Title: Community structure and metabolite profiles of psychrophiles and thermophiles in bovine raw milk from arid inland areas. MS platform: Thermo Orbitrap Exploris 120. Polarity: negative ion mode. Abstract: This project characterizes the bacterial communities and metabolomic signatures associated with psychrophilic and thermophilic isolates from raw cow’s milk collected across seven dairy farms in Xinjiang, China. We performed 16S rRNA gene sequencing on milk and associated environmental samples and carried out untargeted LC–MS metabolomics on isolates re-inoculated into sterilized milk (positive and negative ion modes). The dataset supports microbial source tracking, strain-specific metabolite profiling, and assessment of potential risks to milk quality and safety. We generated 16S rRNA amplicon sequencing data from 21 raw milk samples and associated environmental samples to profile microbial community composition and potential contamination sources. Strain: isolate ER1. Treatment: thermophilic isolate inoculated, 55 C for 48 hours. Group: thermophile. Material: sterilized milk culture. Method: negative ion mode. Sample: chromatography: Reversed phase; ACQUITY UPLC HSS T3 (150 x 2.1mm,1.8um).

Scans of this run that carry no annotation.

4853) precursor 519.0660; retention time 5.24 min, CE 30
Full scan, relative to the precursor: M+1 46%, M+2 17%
| m/z | rel. int. |
|---|---|
| 62.3529 | 53 |
| 116.9290 | 65 |
| 349.0080 | 100 |

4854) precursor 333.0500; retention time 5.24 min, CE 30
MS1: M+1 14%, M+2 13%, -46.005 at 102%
| m/z | rel. int. |
|---|---|
| 73.6299 | 77 |
| 93.7017 | 79 |
| 137.2422 | 83 |
| 154.9477 | 100 |

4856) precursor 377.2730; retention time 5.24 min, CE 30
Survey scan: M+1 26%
| m/z | rel. int. |
|---|---|
| 63.9400 | 20 |
| 77.1822 | 22 |
| 116.9283 | 100 |
| 129.5871 | 20 |
| 358.8444 | 21 |

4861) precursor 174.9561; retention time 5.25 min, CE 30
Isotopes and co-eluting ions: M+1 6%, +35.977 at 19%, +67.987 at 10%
| m/z | rel. int. |
|---|---|
| 43.9474 | 1 |
| 44.9983 | 21 |
| 49.9108 | 1 |
| 59.0139 | 1 |
| 68.9002 | 1 |
| 85.0298 | 2 |
| 86.0334 | 2 |
| 86.0696 | 2 |
| 99.9258 | 2 |
| 101.0248 | 2 |
| 111.0453 | 2 |
| 112.0487 | 8 |
| 116.9291 | 5 |
| 118.9666 | 7 |
| 129.0564 | 2 |
| 130.0234 | 3 |
| 130.0592 | 10 |
| 131.0605 | 1 |
| 146.0551 | 2 |
| 146.9614 | 100 |
| 155.9474 | 4 |
| 156.9443 | 4 |
| 165.1736 | 1 |
| 174.9554 | 9 |

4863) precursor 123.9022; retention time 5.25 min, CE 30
| m/z | rel. int. |
|---|---|
| 83.9275 | 5 |
| 94.0294 | 6 |
| 94.9909 | 5 |
| 123.9021 | 100 |

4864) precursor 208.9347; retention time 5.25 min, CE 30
| m/z | rel. int. |
|---|---|
| 52.6750 | 81 |
| 81.0476 | 92 |
| 108.7980 | 80 |
| 116.3900 | 100 |
| 124.6824 | 94 |
| 148.9427 | 91 |

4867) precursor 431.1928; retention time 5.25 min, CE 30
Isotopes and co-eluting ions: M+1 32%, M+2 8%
| m/z | rel. int. |
|---|---|
| 162.9174 | 13 |
| 178.9117 | 15 |
| 413.1808 | 14 |
| 431.1917 | 100 |

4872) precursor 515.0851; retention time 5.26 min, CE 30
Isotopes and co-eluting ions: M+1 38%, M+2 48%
| m/z | rel. int. |
|---|---|
| 80.9680 | 4 |
| 347.0112 | 100 |
| 348.0127 | 12 |
| 452.7354 | 4 |
| 461.0987 | 18 |

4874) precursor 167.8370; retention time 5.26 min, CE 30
| m/z | rel. int. |
|---|---|
| 46.0679 | 13 |
| 103.0078 | 14 |
| 132.8683 | 100 |
| 167.8361 | 35 |

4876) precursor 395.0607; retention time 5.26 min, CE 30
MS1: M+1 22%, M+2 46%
| m/z | rel. int. |
|---|---|
| 116.9288 | 68 |
| 140.1754 | 15 |
| 154.9300 | 15 |
| 190.0730 | 100 |
| 191.0769 | 23 |
| 226.9867 | 96 |
| 247.0954 | 47 |
| 269.0346 | 59 |
| 326.0771 | 16 |
| 335.2872 | 16 |
| 349.0103 | 30 |
| 389.1626 | 16 |

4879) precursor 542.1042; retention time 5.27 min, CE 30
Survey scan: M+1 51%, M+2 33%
| m/z | rel. int. |
|---|---|
| 61.9884 | 100 |
| 77.0320 | 17 |
| 122.0443 | 17 |
| 166.0511 | 16 |
| 277.0568 | 17 |
| 311.0284 | 18 |

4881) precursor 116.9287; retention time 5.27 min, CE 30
| m/z | rel. int. |
|---|---|
| 73.0297 | 1 |
| 99.9259 | 2 |
| 116.9287 | 100 |

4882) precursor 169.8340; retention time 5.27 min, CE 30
| m/z | rel. int. |
|---|---|
| 76.9816 | 15 |
| 125.0245 | 100 |
| 132.8682 | 30 |
| 134.8654 | 94 |
| 169.8342 | 44 |

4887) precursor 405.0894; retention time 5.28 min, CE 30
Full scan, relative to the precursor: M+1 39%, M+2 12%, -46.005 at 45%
| m/z | rel. int. |
|---|---|
| 95.0845 | 23 |
| 202.8315 | 25 |
| 226.9877 | 100 |
| 269.0347 | 85 |
| 339.8354 | 27 |

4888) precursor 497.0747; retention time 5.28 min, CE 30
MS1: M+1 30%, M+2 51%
| m/z | rel. int. |
|---|---|
| 88.0965 | 42 |
| 99.9270 | 43 |
| 218.2380 | 46 |
| 461.0984 | 100 |

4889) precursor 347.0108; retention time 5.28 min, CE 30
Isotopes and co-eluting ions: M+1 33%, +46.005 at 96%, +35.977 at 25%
| m/z | rel. int. |
|---|---|
| 67.9764 | 14 |
| 92.1258 | 12 |
| 116.0840 | 14 |
| 189.0668 | 14 |
| 214.9131 | 29 |
| 259.8557 | 13 |
| 329.0032 | 17 |
| 347.0098 | 100 |

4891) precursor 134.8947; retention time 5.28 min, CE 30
| m/z | rel. int. |
|---|---|
| 99.9262 | 1 |
| 134.8949 | 100 |

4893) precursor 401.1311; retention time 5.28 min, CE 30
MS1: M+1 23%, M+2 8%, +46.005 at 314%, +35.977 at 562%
| m/z | rel. int. |
|---|---|
| 71.0563 | 4 |
| 251.0234 | 4 |
| 269.0343 | 100 |
| 270.0365 | 8 |

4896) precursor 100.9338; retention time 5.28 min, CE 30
| m/z | rel. int. |
|---|---|
| 57.0346 | 1 |
| 59.0139 | 1 |
| 73.0296 | 4 |
| 100.9338 | 100 |

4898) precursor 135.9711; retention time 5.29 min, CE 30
| m/z | rel. int. |
|---|---|
| 43.9600 | 8 |
| 92.0176 | 11 |
| 99.9261 | 12 |
| 116.1574 | 9 |
| 135.9711 | 100 |

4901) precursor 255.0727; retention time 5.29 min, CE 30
| m/z | rel. int. |
|---|---|
| 56.2535 | 55 |
| 60.2329 | 55 |
| 64.2740 | 48 |
| 76.7035 | 52 |
| 98.0247 | 100 |
| 100.5450 | 61 |
| 118.7148 | 51 |

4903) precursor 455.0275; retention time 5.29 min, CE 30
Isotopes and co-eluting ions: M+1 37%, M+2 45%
| m/z | rel. int. |
|---|---|
| 53.0688 | 39 |
| 54.9123 | 33 |
| 78.9962 | 33 |
| 138.0379 | 35 |
| 154.8103 | 34 |
| 308.3728 | 36 |
| 311.1093 | 35 |
| 347.2614 | 29 |
| 391.2354 | 100 |
| 409.2461 | 93 |
| 436.1151 | 36 |

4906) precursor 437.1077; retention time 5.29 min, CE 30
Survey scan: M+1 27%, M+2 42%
| m/z | rel. int. |
|---|---|
| 146.8891 | 5 |
| 220.9363 | 5 |
| 269.0340 | 100 |
| 269.8689 | 5 |
| 270.0339 | 8 |
| 334.0741 | 5 |
| 401.1315 | 9 |
| 419.3606 | 12 |

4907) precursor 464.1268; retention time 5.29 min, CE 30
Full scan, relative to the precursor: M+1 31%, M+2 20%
| m/z | rel. int. |
|---|---|
| 61.9884 | 100 |
| 182.8928 | 8 |
| 379.9565 | 8 |
| 419.0517 | 9 |
| 448.1352 | 7 |

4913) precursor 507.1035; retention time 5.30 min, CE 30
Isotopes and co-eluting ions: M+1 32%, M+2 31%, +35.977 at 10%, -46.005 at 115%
| m/z | rel. int. |
|---|---|
| 96.9605 | 12 |
| 172.9501 | 13 |
| 264.2235 | 13 |
| 268.2060 | 12 |
| 461.0986 | 100 |
| 462.0998 | 25 |
| 496.9332 | 13 |

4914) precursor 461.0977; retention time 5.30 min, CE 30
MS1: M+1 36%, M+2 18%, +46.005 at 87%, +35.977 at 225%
| m/z | rel. int. |
|---|---|
| 85.8922 | 11 |
| 106.8595 | 10 |
| 149.0899 | 11 |
| 329.0016 | 26 |
| 332.9417 | 9 |
| 358.3117 | 11 |
| 461.0980 | 100 |

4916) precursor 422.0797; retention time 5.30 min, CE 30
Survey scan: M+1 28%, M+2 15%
| m/z | rel. int. |
|---|---|
| 61.9884 | 100 |
| 221.7973 | 3 |

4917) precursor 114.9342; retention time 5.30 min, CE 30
| m/z | rel. int. |
|---|---|
| 47.8324 | 5 |
| 59.6862 | 4 |
| 71.0140 | 5 |
| 71.8550 | 5 |
| 73.6952 | 4 |
| 114.9344 | 100 |

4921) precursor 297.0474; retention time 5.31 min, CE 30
| m/z | rel. int. |
|---|---|
| 149.0102 | 15 |
| 183.0132 | 7 |
| 264.9846 | 16 |
| 278.8208 | 6 |
| 279.2332 | 4 |
| 281.0167 | 24 |
| 297.0478 | 100 |

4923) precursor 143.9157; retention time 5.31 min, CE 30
| m/z | rel. int. |
|---|---|
| 99.9259 | 100 |
| 100.9341 | 26 |
| 143.9160 | 31 |

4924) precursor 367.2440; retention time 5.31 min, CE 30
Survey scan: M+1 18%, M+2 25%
| m/z | rel. int. |
|---|---|
| 67.4955 | 100 |
| 69.9390 | 86 |
| 91.5722 | 80 |
| 147.3074 | 90 |
| 197.4073 | 87 |

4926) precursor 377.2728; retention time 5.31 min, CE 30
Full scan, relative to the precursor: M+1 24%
| m/z | rel. int. |
|---|---|
| 56.7110 | 16 |
| 116.9289 | 100 |

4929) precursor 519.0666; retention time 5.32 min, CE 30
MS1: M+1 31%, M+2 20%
| m/z | rel. int. |
|---|---|
| 69.0479 | 65 |
| 107.8841 | 63 |
| 116.9291 | 67 |
| 229.2349 | 67 |
| 349.0105 | 100 |
| 519.0741 | 83 |

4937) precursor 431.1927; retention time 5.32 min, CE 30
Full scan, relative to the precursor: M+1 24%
| m/z | rel. int. |
|---|---|
| 57.0665 | 10 |
| 129.9742 | 11 |
| 177.9030 | 12 |
| 178.9116 | 26 |
| 312.0703 | 13 |
| 413.1815 | 13 |
| 431.1936 | 100 |

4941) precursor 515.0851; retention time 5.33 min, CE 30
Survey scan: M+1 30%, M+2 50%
| m/z | rel. int. |
|---|---|
| 329.0031 | 1 |
| 347.0114 | 100 |
| 348.0112 | 10 |
| 461.0145 | 1 |
| 461.0983 | 22 |
| 462.1001 | 3 |
| 469.2125 | 3 |

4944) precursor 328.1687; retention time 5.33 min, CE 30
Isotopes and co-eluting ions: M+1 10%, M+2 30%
| m/z | rel. int. |
|---|---|
| 55.7474 | 82 |
| 89.5476 | 85 |
| 89.5547 | 91 |
| 100.3550 | 94 |
| 113.6008 | 96 |
| 165.1756 | 97 |
| 283.4596 | 100 |

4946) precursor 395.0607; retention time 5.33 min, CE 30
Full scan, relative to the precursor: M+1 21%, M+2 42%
| m/z | rel. int. |
|---|---|
| 116.9285 | 53 |
| 226.9878 | 48 |
| 265.1482 | 100 |
| 269.0339 | 51 |
| 349.0123 | 16 |
| 359.0838 | 13 |

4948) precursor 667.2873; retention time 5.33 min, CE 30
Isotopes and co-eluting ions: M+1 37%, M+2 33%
| m/z | rel. int. |
|---|---|
| 77.0493 | 8 |
| 122.1106 | 8 |
| 146.8730 | 8 |
| 265.1484 | 100 |
| 266.1558 | 7 |
| 322.6827 | 7 |
| 656.4252 | 8 |

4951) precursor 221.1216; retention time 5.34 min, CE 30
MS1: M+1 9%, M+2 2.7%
| m/z | rel. int. |
|---|---|
| 68.9045 | 89 |
| 156.0942 | 100 |

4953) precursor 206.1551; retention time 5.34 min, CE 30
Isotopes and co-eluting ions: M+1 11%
| m/z | rel. int. |
|---|---|
| 71.3301 | 3 |
| 138.8917 | 3 |
| 153.2782 | 4 |
| 171.8884 | 3 |
| 206.1554 | 100 |
